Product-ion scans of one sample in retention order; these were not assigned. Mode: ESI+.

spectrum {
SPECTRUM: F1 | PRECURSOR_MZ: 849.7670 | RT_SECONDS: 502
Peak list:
291.245 257
430.876 396
431.369 163
431.389 128
439.876 86
570.499 999
570.545 49
571.006 539
571.029 49
832.660 59
}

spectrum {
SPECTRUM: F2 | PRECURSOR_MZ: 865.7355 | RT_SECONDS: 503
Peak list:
302.246 999
306.724 315
307.224 803
307.723 123
334.184 64
446.852 811
447.353 339
586.430 73
586.475 570
586.972 218
}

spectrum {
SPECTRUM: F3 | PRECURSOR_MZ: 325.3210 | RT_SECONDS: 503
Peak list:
46.069 999
67.056 186
69.073 38
81.072 41
95.082 44
97.100 90
109.098 48
133.101 263
}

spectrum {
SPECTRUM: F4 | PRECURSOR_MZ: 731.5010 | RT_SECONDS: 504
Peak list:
189.091 101
235.133 83
280.266 60
302.245 201
379.153 652
435.216 999
}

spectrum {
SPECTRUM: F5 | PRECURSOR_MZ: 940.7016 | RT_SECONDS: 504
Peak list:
336.184 999
381.200 237
382.191 533
382.214 165
430.874 230
439.874 110
570.517 113
571.011 151
660.453 108
661.449 122
}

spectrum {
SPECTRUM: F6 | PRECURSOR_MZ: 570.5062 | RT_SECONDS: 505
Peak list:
149.133 134
163.077 120
291.246 999
291.749 254
300.253 149
300.753 82
302.225 354
430.865 130
430.883 308
535.404 181
}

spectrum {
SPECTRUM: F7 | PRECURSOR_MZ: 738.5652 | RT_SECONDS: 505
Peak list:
191.107 47
245.154 33
280.260 35
315.233 999
333.242 535
441.338 36
458.210 54
459.281 26
459.311 241
459.353 39
}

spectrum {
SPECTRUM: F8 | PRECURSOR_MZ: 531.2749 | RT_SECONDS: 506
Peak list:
69.037 40
91.055 91
119.085 999
129.055 36
133.065 142
224.119 36
252.158 101
261.124 77
263.117 26
263.129 58
}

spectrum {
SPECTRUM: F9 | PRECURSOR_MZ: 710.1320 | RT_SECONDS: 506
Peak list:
291.244 818
291.750 293
300.250 202
430.856 214
430.871 368
431.373 528
439.879 173
440.379 173
570.500 999
571.009 263
}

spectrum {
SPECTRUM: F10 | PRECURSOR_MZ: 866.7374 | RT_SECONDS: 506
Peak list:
262.227 80
307.220 106
307.724 89
336.188 273
337.191 999
447.852 452
448.354 91
587.477 560
587.983 154
727.100 113
}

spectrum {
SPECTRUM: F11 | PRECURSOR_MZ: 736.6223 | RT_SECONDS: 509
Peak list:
163.147 111
191.181 205
245.228 239
263.239 500
280.264 999
281.261 117
411.360 468
439.367 192
457.287 270
701.472 161
}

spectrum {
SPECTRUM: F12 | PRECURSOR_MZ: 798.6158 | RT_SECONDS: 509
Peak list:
245.220 144
263.231 117
265.254 543
280.257 307
283.260 133
339.293 999
357.298 929
435.321 110
501.347 294
745.518 143
}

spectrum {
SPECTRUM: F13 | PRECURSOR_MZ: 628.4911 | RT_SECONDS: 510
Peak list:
89.059 304
133.084 248
302.229 375
303.236 322
348.234 200
349.239 317
349.269 400
415.249 814
559.432 255
628.500 999
}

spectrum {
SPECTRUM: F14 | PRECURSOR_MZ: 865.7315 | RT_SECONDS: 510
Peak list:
306.725 235
307.222 999
427.348 380
446.856 359
447.354 239
586.372 103
586.482 308
586.983 257
724.585 114
724.635 114
}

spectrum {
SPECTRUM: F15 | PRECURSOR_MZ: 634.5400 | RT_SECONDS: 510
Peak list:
81.069 105
95.088 152
109.105 163
123.118 130
245.229 122
263.241 151
280.269 999
355.115 147
355.341 118
599.430 153
}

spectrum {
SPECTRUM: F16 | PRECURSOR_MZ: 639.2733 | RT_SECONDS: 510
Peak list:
360.314 102
465.218 65
503.275 76
547.235 63
565.244 152
565.258 319
580.264 97
621.461 151
634.454 153
639.280 999
}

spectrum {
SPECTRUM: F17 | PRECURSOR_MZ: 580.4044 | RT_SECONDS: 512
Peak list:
95.087 78
119.083 22
121.104 164
268.274 66
280.267 134
301.141 999
301.195 104
301.252 104
302.234 345
302.248 518
}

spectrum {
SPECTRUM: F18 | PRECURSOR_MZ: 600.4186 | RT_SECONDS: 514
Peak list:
133.101 34
210.150 999
229.146 45
302.240 70
339.285 41
340.293 78
456.297 39
555.374 61
564.470 44
600.411 185
}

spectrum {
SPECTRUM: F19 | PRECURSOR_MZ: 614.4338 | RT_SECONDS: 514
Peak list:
60.081 24
80.051 31
210.148 999
335.127 167
335.140 52
335.251 84
456.303 46
555.348 41
555.366 82
614.442 349
}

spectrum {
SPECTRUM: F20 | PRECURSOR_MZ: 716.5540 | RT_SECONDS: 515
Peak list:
89.062 77
133.086 57
177.113 50
285.284 68
329.304 68
639.603 29
698.550 124
699.077 36
699.526 269
716.544 999
}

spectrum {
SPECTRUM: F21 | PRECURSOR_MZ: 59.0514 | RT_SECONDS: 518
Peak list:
41.041 66
42.014 144
43.021 999
59.051 129
}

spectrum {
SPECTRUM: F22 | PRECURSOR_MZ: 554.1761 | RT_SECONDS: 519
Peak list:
73.049 107
207.033 169
223.063 399
266.999 360
281.053 410
285.017 27
297.088 65
341.020 93
355.071 999
371.100 705
}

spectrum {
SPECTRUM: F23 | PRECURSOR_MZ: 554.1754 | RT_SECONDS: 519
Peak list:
73.047 136
207.031 233
223.062 411
250.968 41
266.999 492
281.051 442
297.082 97
341.016 50
355.069 999
371.099 680
}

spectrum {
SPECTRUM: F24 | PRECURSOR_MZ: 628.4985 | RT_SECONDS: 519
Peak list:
89.062 200
117.090 41
133.086 159
177.112 87
221.140 53
266.999 110
285.283 43
415.279 43
611.470 573
628.493 999
}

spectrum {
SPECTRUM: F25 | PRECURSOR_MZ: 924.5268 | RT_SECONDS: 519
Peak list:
163.078 21
279.144 18
629.378 27
809.428 38
827.467 116
839.442 35
857.440 55
857.463 125
857.490 31
924.528 999
}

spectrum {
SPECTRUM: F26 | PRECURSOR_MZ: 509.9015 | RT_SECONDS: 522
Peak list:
80.046 126
107.051 155
121.064 82
133.065 193
145.066 135
151.074 23
181.087 76
253.122 89
256.264 999
475.339 286
}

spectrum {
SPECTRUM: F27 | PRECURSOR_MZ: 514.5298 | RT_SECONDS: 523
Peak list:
256.264 98
257.267 196
258.270 999
259.274 272
}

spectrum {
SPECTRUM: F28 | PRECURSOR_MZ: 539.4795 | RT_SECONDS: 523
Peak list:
158.008 112
256.262 999
257.267 559
258.268 296
278.253 110
282.277 150
283.283 161
284.291 343
411.850 181
420.849 81
}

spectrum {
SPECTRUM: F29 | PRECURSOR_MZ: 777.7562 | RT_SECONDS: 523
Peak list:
256.263 364
394.879 403
394.905 27
395.365 27
395.378 118
403.878 170
404.384 106
522.502 999
523.001 512
523.041 22
}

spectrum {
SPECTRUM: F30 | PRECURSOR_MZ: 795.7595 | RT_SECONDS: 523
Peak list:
256.262 474
394.878 195
403.879 141
522.515 160
539.978 260
540.478 999
540.975 365
567.445 184
568.443 234
569.438 225
}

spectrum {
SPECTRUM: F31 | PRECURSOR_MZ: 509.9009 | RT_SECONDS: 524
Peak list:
107.049 100
133.063 45
159.084 57
163.074 99
177.093 86
181.082 43
256.263 999
257.274 62
307.134 34
343.147 84
}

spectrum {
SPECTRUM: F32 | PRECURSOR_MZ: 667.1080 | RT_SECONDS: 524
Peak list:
158.011 197
256.263 999
411.274 159
411.849 446
539.458 164
539.488 291
539.984 273
567.443 374
567.475 150
568.441 187
}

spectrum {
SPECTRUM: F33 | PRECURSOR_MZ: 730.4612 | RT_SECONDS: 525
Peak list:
256.262 999
449.346 168
449.383 153
475.368 141
545.234 261
545.270 177
573.256 164
637.340 109
694.639 114
730.472 312
}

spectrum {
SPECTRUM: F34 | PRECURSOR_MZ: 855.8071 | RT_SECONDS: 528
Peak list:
293.265 145
302.267 29
433.900 474
434.402 178
442.906 79
443.399 32
574.489 21
574.535 999
575.037 546
575.542 22
}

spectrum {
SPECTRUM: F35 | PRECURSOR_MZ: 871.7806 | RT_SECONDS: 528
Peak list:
304.262 999
308.743 252
309.238 639
309.745 146
449.373 246
449.877 909
450.371 246
590.443 376
590.507 801
591.016 402
}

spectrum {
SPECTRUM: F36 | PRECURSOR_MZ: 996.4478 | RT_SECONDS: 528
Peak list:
293.260 32
309.245 62
334.247 34
433.897 136
433.915 39
434.398 98
574.534 999
575.032 287
575.060 34
590.516 46
}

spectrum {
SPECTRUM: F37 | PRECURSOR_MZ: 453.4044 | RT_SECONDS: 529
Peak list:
67.056 261
109.100 473
119.088 90
137.098 73
155.105 999
172.131 837
195.063 87
281.273 104
436.361 130
447.366 87
}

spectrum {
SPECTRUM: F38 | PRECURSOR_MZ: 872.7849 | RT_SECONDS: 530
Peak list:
282.279 300
309.241 116
338.199 208
339.205 534
450.382 164
450.871 935
451.378 273
591.506 999
592.012 342
619.476 288
}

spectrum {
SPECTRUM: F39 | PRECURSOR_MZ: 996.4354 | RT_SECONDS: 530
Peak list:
282.280 51
339.211 95
433.900 195
434.397 98
442.925 123
450.871 209
574.532 999
575.033 381
592.022 103
979.668 73
}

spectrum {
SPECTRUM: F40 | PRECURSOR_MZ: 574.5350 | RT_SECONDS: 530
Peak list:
80.053 234
293.266 651
293.766 242
302.264 227
304.261 152
433.902 771
434.403 340
556.430 154
556.461 999
574.541 156
}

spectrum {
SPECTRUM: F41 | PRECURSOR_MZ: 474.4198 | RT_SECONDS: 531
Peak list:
67.057 41
69.074 21
95.089 24
109.101 78
206.108 72
429.358 52
474.417 999
}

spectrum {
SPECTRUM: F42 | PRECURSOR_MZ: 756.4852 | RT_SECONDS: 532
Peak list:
107.048 62
149.132 73
163.081 203
265.244 97
265.259 97
282.281 682
457.203 170
739.571 324
739.598 999
756.475 55
}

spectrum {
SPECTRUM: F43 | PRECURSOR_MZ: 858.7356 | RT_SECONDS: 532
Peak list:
95.084 50
97.102 71
111.117 49
361.386 149
379.392 635
397.396 107
397.417 74
415.414 999
577.462 201
577.486 136
}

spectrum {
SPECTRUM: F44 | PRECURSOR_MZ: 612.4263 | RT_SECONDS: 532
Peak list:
95.088 86
107.050 65
133.067 215
147.082 67
163.080 89
247.241 202
265.257 120
282.283 999
313.272 78
331.001 120
}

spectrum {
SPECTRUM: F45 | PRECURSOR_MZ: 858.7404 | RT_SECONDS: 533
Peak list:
97.101 55
109.102 34
111.117 42
125.133 41
137.132 30
361.386 160
379.394 714
397.403 168
415.415 999
577.470 248
}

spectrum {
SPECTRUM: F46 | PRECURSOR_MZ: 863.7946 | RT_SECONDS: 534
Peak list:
301.252 795
301.753 154
441.354 52
441.888 999
442.359 31
442.385 311
582.518 717
583.012 125
723.652 126
828.566 43
}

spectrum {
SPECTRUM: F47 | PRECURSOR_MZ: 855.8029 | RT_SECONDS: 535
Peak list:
293.262 167
302.265 69
433.898 393
434.398 125
442.906 102
443.404 65
574.268 23
574.531 999
575.034 645
}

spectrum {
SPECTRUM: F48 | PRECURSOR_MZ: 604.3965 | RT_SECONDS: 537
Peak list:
87.046 98
177.127 782
207.102 656
263.165 999
313.270 156
323.288 127
327.290 239
441.356 111
569.461 126
586.344 170
}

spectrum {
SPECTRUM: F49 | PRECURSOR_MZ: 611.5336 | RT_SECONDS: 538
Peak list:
95.086 91
179.140 55
280.263 83
282.284 132
283.281 59
304.261 157
330.277 999
591.500 57
593.439 57
593.473 57
}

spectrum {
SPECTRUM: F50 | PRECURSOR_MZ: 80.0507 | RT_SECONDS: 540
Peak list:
50.018 55
51.024 97
53.040 273
78.034 101
80.050 999
}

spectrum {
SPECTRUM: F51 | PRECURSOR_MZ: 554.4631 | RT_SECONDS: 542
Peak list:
80.052 110
89.062 390
133.086 394
177.112 365
299.295 146
327.203 207
343.319 118
537.431 999
537.460 157
554.470 897
}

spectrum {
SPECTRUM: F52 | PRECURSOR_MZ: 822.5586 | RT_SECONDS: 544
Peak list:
225.112 75
243.126 74
337.348 477
365.341 176
427.334 61
509.377 59
607.449 152
625.460 999
643.486 48
787.511 73
}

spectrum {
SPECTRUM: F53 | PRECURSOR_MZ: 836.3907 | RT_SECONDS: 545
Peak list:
185.117 56
225.155 73
287.195 70
384.316 149
559.203 610
663.579 115
769.318 420
769.356 230
787.333 744
836.380 999
}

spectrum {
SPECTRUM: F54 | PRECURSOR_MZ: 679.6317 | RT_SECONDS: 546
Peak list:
100.113 49
339.279 42
362.345 47
379.370 193
381.382 205
643.610 999
661.490 35
661.603 52
661.632 307
679.624 439
}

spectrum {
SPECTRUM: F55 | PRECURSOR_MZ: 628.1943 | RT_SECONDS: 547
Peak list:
73.049 80
207.033 111
223.064 217
266.999 335
281.054 265
341.019 233
355.072 999
371.103 659
429.092 123
445.122 155
}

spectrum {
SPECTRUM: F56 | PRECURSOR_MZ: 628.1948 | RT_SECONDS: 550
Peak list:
177.056 233
207.035 216
223.063 352
266.999 365
281.050 306
341.017 442
355.071 999
371.106 618
429.089 160
445.122 241
}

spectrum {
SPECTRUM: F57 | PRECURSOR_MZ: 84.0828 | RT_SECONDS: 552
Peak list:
41.041 58
42.036 999
43.058 178
57.935 42
}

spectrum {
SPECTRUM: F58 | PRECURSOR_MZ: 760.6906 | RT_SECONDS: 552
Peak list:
355.297 28
367.297 24
384.327 358
401.351 322
665.596 999
666.604 30
683.606 199
701.617 520
760.681 111
}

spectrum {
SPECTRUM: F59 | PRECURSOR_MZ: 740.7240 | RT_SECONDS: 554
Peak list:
100.113 42
364.361 176
381.386 521
441.393 35
645.631 999
663.636 215
681.650 598
}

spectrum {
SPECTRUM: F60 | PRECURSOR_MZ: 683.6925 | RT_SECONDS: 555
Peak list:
100.113 41
365.360 58
381.383 85
382.386 208
383.389 168
384.324 103
401.351 66
645.621 55
647.632 999
665.634 368
}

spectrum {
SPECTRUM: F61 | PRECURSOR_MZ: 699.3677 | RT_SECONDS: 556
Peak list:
95.085 120
382.315 227
384.327 561
399.331 178
399.344 123
411.366 291
663.575 999
663.630 141
681.575 143
681.601 161
}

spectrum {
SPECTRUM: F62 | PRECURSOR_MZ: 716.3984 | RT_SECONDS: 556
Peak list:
119.084 984
431.234 716
563.284 599
663.567 503
681.551 360
681.611 330
699.361 999
699.385 606
699.602 273
716.395 307
}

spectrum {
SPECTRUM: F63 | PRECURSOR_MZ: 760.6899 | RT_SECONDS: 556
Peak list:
355.302 32
367.310 22
384.326 295
401.355 269
665.595 999
683.603 230
701.616 617
702.618 27
739.576 26
760.687 80
}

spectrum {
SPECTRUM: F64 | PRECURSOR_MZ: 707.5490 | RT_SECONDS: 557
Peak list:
132.105 302
280.264 340
284.298 188
423.331 378
424.341 378
654.484 201
689.449 241
689.524 999
690.362 172
707.546 768
}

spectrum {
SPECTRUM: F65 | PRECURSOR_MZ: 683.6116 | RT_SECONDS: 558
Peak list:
100.113 39
365.362 42
366.368 42
381.390 86
382.389 217
383.389 153
384.324 98
401.354 83
647.635 999
665.642 387
}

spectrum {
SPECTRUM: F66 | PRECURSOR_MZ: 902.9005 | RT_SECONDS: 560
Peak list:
275.279 41
284.296 348
293.288 67
310.312 999
332.291 47
593.591 194
593.623 43
619.619 251
}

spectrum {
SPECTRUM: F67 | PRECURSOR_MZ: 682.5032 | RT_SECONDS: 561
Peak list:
100.113 38
310.311 36
364.359 44
365.363 73
381.386 169
382.386 219
646.633 999
664.644 240
}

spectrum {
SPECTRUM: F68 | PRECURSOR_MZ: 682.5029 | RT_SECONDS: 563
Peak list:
100.113 39
310.309 40
364.362 55
365.363 53
373.183 23
381.382 148
382.386 222
645.621 22
646.632 999
664.641 241
}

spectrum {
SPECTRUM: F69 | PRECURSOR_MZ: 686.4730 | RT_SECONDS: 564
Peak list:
339.301 184
384.328 342
385.335 216
386.346 226
387.349 413
533.434 162
633.511 327
668.573 298
668.610 999
669.616 286
}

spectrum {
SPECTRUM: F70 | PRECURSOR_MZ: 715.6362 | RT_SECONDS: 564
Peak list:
384.317 170
398.347 208
401.359 118
406.338 44
415.367 136
661.598 51
662.542 46
679.609 999
697.633 94
715.643 165
}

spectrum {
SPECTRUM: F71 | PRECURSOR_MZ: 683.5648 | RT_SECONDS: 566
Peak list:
245.187 128
381.388 130
382.387 180
383.385 119
384.324 118
401.355 124
647.633 999
665.601 248
665.638 187
666.525 305
}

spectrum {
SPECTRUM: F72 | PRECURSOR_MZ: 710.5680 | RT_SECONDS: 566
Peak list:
245.192 135
401.205 97
401.341 999
420.361 92
421.347 163
611.417 63
692.523 67
692.585 135
693.528 176
708.621 68
}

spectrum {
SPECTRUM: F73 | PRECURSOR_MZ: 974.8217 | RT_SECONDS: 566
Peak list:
86.097 59
245.185 238
358.269 75
421.344 189
439.359 41
552.435 147
637.546 67
647.504 50
665.519 999
974.833 51
}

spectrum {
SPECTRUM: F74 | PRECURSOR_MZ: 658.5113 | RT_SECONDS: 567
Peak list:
227.130 192
310.310 508
313.273 189
349.258 320
358.309 485
605.440 315
605.481 579
623.489 640
640.581 999
658.503 548
}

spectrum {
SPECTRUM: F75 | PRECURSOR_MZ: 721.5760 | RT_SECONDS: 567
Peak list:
385.335 352
386.338 274
387.332 343
394.411 379
411.321 306
668.587 239
668.618 999
686.619 228
704.625 629
704.650 385
}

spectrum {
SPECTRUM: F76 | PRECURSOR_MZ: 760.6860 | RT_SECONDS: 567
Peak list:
384.329 183
401.357 374
433.409 311
451.310 95
665.597 999
683.588 196
701.618 691
721.597 121
724.579 161
760.679 145
}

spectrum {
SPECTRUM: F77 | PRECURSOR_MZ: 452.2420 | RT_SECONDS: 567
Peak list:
57.070 41
80.051 999
81.069 148
91.056 79
105.067 112
119.088 75
145.069 99
417.383 224
435.369 114
}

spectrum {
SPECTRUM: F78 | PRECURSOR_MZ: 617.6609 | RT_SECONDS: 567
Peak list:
71.052 74
80.048 155
119.089 32
135.116 68
233.181 45
310.307 257
313.285 103
325.233 53
487.373 129
599.511 999
}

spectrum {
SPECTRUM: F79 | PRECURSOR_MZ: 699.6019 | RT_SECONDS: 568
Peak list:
382.306 79
384.328 304
399.335 230
400.329 101
401.353 235
663.582 591
664.574 74
681.585 999
691.059 95
699.597 430
}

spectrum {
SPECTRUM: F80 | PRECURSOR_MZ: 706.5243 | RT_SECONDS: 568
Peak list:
289.217 318
307.233 259
365.282 309
477.360 183
653.480 429
671.482 999
671.515 167
688.455 254
706.522 171
706.534 222
}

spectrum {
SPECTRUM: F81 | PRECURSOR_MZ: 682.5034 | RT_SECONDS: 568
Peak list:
100.113 49
245.186 36
310.311 39
364.359 56
365.364 78
381.385 220
382.388 250
646.629 999
664.643 280
665.526 104
}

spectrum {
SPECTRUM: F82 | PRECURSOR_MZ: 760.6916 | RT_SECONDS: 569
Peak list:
384.328 425
401.354 253
412.357 71
665.595 999
683.607 130
693.598 40
693.627 61
701.614 476
725.520 72
760.693 165
}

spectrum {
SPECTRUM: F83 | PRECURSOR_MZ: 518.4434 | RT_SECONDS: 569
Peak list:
97.065 50
361.193 64
391.355 293
409.352 51
409.368 120
465.368 72
465.393 399
473.309 74
483.400 999
518.440 96
}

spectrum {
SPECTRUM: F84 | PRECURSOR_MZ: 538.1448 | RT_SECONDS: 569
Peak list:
207.032 347
223.065 535
256.265 107
281.050 999
282.062 113
283.047 156
297.084 152
299.064 130
503.109 197
521.124 115
}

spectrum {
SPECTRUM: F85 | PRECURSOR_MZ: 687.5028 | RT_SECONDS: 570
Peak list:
341.293 45
355.326 46
387.340 112
574.407 98
651.541 63
651.570 63
652.494 63
669.622 496
670.477 85
687.512 999
}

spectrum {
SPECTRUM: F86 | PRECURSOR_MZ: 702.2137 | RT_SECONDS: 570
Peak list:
341.018 68
355.072 116
371.104 79
384.326 209
385.329 368
402.356 254
429.088 73
665.597 108
666.600 999
684.610 189
}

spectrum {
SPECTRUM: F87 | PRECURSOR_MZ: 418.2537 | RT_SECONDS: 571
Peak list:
46.069 268
95.084 83
111.045 239
129.055 215
159.122 119
183.104 102
201.109 482
329.160 206
383.331 333
401.216 999
}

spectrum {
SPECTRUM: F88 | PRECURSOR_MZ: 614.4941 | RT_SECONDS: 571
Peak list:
125.126 193
285.253 146
313.270 305
313.279 407
479.367 252
561.456 647
561.495 272
579.423 207
579.468 999
579.481 277
}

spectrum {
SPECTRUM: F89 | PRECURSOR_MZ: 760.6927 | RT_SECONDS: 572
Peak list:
355.302 40
384.327 262
401.352 304
415.155 144
431.180 32
665.599 999
683.604 219
701.620 519
760.686 68
}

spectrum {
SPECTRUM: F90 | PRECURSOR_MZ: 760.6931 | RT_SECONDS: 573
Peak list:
384.324 326
401.347 284
665.596 999
683.600 173
683.624 56
701.573 68
701.611 486
701.652 89
739.581 55
739.612 42
}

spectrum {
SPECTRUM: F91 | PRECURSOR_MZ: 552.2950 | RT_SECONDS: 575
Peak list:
107.049 716
121.063 436
133.065 932
145.066 773
159.082 334
163.077 999
223.134 345
239.104 307
307.135 290
475.210 397
}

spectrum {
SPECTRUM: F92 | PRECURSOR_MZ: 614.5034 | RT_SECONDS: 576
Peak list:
80.049 182
195.034 316
297.237 111
311.270 190
353.303 121
423.356 133
578.503 337
578.542 155
579.448 440
596.523 999
}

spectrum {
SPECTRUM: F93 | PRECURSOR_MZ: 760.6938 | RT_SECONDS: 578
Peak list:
159.116 27
355.297 53
367.297 47
384.325 451
401.351 436
625.460 27
665.598 999
683.612 202
701.611 537
760.690 77
}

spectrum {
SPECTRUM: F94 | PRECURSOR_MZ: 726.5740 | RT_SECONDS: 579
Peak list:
243.167 63
261.188 55
381.383 265
645.625 999
663.630 345
681.644 797
691.520 98
708.531 52
708.576 69
709.543 254
}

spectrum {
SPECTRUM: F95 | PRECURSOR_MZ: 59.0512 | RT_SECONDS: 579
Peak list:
41.042 123
42.013 71
43.021 999
44.029 34
53.005 37
}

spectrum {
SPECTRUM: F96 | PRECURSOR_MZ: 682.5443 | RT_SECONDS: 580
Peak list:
100.112 44
364.358 53
365.359 42
381.383 94
382.384 279
421.377 36
449.375 38
646.628 999
664.631 292
665.519 86
}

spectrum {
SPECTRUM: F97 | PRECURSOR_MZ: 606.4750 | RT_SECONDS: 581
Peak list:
67.056 74
80.052 131
124.006 101
178.133 90
264.172 110
553.338 213
571.430 162
588.493 384
589.437 165
606.484 999
}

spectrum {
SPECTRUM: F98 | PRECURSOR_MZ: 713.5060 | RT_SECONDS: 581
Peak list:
401.346 356
414.382 116
502.432 127
677.557 166
677.605 404
695.529 150
695.587 300
695.636 318
696.520 187
713.505 999
}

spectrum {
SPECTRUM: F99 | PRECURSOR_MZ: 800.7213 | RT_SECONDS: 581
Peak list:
184.074 84
384.324 411
401.354 432
429.381 77
665.601 999
683.624 306
701.602 746
701.635 327
765.559 136
782.609 241
}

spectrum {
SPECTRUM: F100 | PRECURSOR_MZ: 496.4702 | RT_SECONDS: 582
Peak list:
60.084 298
69.070 107
95.089 188
109.094 168
231.206 195
443.342 338
455.353 274
461.360 655
461.416 999
479.372 281
}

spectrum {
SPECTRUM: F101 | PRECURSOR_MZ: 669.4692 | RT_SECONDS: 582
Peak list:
203.141 67
333.199 56
386.349 64
403.365 53
450.384 99
616.503 106
634.504 77
651.543 52
652.509 114
669.464 999
}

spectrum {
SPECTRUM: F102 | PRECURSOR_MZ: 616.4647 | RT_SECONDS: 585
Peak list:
89.058 76
274.185 89
343.249 100
562.495 96
581.475 242
581.500 726
598.438 66
598.521 461
599.444 66
616.456 999
}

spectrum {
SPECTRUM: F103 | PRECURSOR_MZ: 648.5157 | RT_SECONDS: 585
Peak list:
80.052 181
81.073 109
259.200 195
311.262 161
337.244 186
337.272 446
427.311 167
595.460 493
613.483 999
613.538 351
}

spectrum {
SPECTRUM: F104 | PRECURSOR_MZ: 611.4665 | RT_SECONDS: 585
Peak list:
73.048 46
222.076 53
355.065 50
356.066 129
405.329 72
423.361 999
576.442 86
593.535 72
594.455 44
611.465 44
}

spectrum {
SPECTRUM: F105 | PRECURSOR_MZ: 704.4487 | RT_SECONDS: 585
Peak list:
80.050 178
355.298 222
384.327 887
385.325 124
401.354 275
402.356 185
625.421 176
665.585 185
668.610 999
701.507 123
}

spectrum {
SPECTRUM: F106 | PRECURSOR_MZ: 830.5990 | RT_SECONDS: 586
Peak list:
455.426 418
473.441 478
491.427 217
491.441 272
631.481 369
631.522 246
649.490 999
649.510 560
777.530 341
795.580 484
}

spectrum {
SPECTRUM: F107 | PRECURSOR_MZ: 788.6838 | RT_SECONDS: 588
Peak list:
360.324 999
451.355 124
477.352 49
735.578 23
753.584 27
}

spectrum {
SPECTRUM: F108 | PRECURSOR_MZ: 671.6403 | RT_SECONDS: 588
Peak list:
304.303 28
312.327 188
313.329 318
322.324 20
333.205 39
334.310 52
360.327 999
361.326 30
}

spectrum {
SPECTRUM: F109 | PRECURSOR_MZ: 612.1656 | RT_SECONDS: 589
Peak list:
207.033 179
223.062 245
266.999 209
281.052 999
297.086 199
355.067 746
356.081 258
357.063 184
576.531 226
594.539 274
}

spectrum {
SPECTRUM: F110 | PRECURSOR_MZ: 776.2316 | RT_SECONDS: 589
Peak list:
267.002 252
281.051 459
312.327 432
341.020 473
355.070 999
371.103 817
429.088 416
445.120 419
503.106 192
776.230 306
}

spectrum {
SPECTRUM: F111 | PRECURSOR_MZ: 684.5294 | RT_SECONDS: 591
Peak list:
133.064 119
312.326 275
339.280 122
384.321 214
385.327 223
402.354 189
648.602 109
648.632 386
649.472 169
666.590 999
}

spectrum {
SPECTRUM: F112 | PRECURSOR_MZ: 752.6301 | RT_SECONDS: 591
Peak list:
245.188 181
338.338 80
384.322 197
397.358 131
449.376 148
467.399 66
665.575 254
693.537 166
693.559 224
752.634 999
}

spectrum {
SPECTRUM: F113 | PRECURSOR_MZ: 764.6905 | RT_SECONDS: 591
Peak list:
135.118 45
321.300 75
338.345 281
419.365 46
427.360 999
475.386 62
496.351 50
719.553 45
756.574 61
756.598 46
}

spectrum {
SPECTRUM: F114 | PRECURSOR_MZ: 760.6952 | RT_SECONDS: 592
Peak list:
381.375 50
384.325 302
401.353 321
665.598 999
683.598 161
683.624 72
701.614 607
707.539 43
725.548 48
760.684 95
}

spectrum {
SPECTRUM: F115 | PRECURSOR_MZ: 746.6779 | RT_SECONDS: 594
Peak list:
355.297 44
384.327 395
401.352 371
665.598 999
683.600 184
683.659 25
693.638 39
701.564 34
701.616 527
729.637 40
}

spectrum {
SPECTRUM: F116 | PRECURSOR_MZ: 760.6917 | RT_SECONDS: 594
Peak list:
355.303 65
384.323 353
401.351 328
665.596 999
666.602 40
683.590 58
683.611 111
689.581 26
701.610 424
707.574 26
}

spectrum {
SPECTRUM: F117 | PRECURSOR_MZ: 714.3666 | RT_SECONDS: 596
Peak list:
107.046 167
145.064 292
385.216 317
642.568 205
643.525 410
678.608 999
679.580 842
696.590 746
696.607 959
696.642 479
}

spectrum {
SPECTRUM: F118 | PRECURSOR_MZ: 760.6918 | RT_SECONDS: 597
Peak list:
384.325 227
401.351 191
665.594 639
683.604 129
701.576 73
701.615 334
723.601 999
724.606 32
743.579 34
760.693 52
}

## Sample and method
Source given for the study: unidentified soil organisms
Mass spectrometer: TripleTOF 5600
Method: positive mode, TripleTOF 5600
Material: soil
Title: Nitrogen deposition soil samples
